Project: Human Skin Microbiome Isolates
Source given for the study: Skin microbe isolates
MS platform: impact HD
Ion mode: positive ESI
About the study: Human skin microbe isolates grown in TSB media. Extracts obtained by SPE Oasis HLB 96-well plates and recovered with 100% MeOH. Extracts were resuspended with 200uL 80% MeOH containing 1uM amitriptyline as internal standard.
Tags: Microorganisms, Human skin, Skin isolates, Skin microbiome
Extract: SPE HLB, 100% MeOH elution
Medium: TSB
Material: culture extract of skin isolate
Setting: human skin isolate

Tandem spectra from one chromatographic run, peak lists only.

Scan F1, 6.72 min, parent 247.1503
83.0269	4
98.0258	3
107.0288	7
120.0525	10
124.0595	100
125.0622	6
148.0620	42
149.0723	3
154.0490	12
165.0896	11
228.2151	4

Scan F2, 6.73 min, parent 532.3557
282.2623	3
305.1185	3
361.1836	8
363.1693	3
417.2513	10
433.2437	3
473.3087	4
495.3038	5
530.3425	3
532.3536	100

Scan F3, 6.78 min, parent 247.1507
83.0265	3
98.0279	7
103.0231	3
107.0303	10
120.0525	10
124.0587	100
125.0609	10
148.0622	36
154.0488	6
165.0910	10
172.0932	2
217.1156	2

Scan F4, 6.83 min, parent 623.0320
125.9641	4
269.9225	4
287.9333	5
289.9301	7
290.9144	5
291.9259	5
329.9471	6
331.9422	13
333.9392	4
351.9515	8
353.9464	5
373.9550	4
391.9662	4
393.9627	24
395.9590	4
413.9699	16
415.9661	16
455.9820	20
457.9769	6
475.9894	23
477.9847	38
478.9812	4
540.0036	100
541.0078	10
558.0140	36
623.0317	83

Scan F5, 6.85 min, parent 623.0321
269.9226	4
287.9336	4
289.9297	7
290.9156	4
291.9254	5
329.9494	4
331.9439	11
333.9377	4
351.9489	8
353.9473	5
373.9575	4
393.9632	24
395.9597	4
413.9705	16
415.9658	14
455.9822	17
457.9781	6
475.9894	21
477.9845	37
540.0039	100
541.0054	9
558.0148	33
623.0317	83

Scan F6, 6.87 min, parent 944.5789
95.0537	3
111.0870	3
137.1055	2
162.0532	16
299.2460	8
422.1020	9
523.4691	100
524.4740	37
525.4739	7
944.5692	6

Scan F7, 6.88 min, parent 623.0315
125.9640	4
269.9225	5
274.9176	4
287.9341	5
289.9303	8
290.9133	4
291.9265	4
329.9491	5
331.9422	14
333.9377	4
351.9497	10
353.9465	5
373.9539	5
393.9636	23
395.9579	5
413.9711	16
415.9667	16
455.9827	20
457.9775	7
475.9888	25
477.9844	36
478.9809	4
540.0034	100
541.0056	8
558.0145	32
623.0315	77

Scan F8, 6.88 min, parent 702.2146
73.0117	11
147.0400	4
149.0195	7
167.0319	13
223.0462	29
224.0468	9
225.0259	16
226.0264	4
266.9843	14
281.0363	15
282.0367	6
284.9968	45
285.9981	5
286.9891	4
297.0691	8
298.0699	6
299.0504	46
300.0509	13
301.0479	6
312.2861	4
341.0085	6
342.0069	4
355.0598	100
356.0603	44
357.0598	20
358.0627	5
359.0194	48
360.0202	20
361.0164	10
371.0905	21
372.0946	11
373.0884	8
429.0811	27
430.0840	6
431.0827	7
445.1170	4

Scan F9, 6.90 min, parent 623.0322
125.9636	5
269.9219	6
287.9348	5
289.9301	8
290.9142	4
291.9267	5
309.9389	3
329.9482	4
331.9442	14
333.9402	5
351.9502	9
353.9453	5
373.9558	4
391.9676	3
393.9633	25
395.9583	4
413.9698	14
415.9647	16
455.9825	22
457.9786	7
475.9896	24
477.9849	39
478.9852	4
540.0037	100
541.0062	8
558.0147	30
623.0316	75

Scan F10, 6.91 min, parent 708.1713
167.0300	4
223.0461	6
224.0489	3
225.0411	7
226.0438	4
227.0187	5
281.0377	7
283.0334	4
285.9961	4
286.9933	4
299.0493	5
300.0491	9
301.0485	13
302.0539	3
342.0097	3
343.0126	4
355.0597	8
356.0642	13
357.0579	20
358.0561	11
359.0193	7
359.0523	9
360.0179	9
361.0169	17
362.0147	7
372.0894	4
373.0908	5
431.0748	4
432.0784	3
439.1999	3
448.1102	3
495.2613	5
537.4930	3
551.3204	4
663.4585	5
708.1700	100

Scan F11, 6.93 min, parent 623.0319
125.9650	4
269.9218	5
287.9341	5
289.9297	7
290.9149	4
291.9261	4
309.9399	4
311.9346	5
329.9466	4
331.9432	14
333.9384	5
351.9500	11
353.9462	6
373.9569	5
393.9636	27
395.9591	5
413.9695	17
415.9648	14
455.9820	22
457.9787	6
475.9895	25
477.9848	40
478.9824	4
540.0037	100
541.0063	8
558.0152	35
623.0315	83

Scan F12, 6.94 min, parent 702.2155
73.0114	5
149.0185	9
167.0329	10
223.0458	47
224.0472	9
225.0251	21
226.0269	4
227.0218	4
239.0780	3
266.9848	6
281.0393	15
284.9971	30
285.9974	10
286.9902	4
297.0698	7
299.0500	46
300.0477	17
301.0471	7
303.0083	4
341.0054	12
342.0098	3
355.0603	100
356.0617	35
357.0583	21
358.0586	8
359.0204	44
360.0203	14
361.0184	9
371.0908	20
372.0941	8
373.0827	7
415.0263	3
429.0823	21
430.0818	9
431.0771	3
445.1149	6
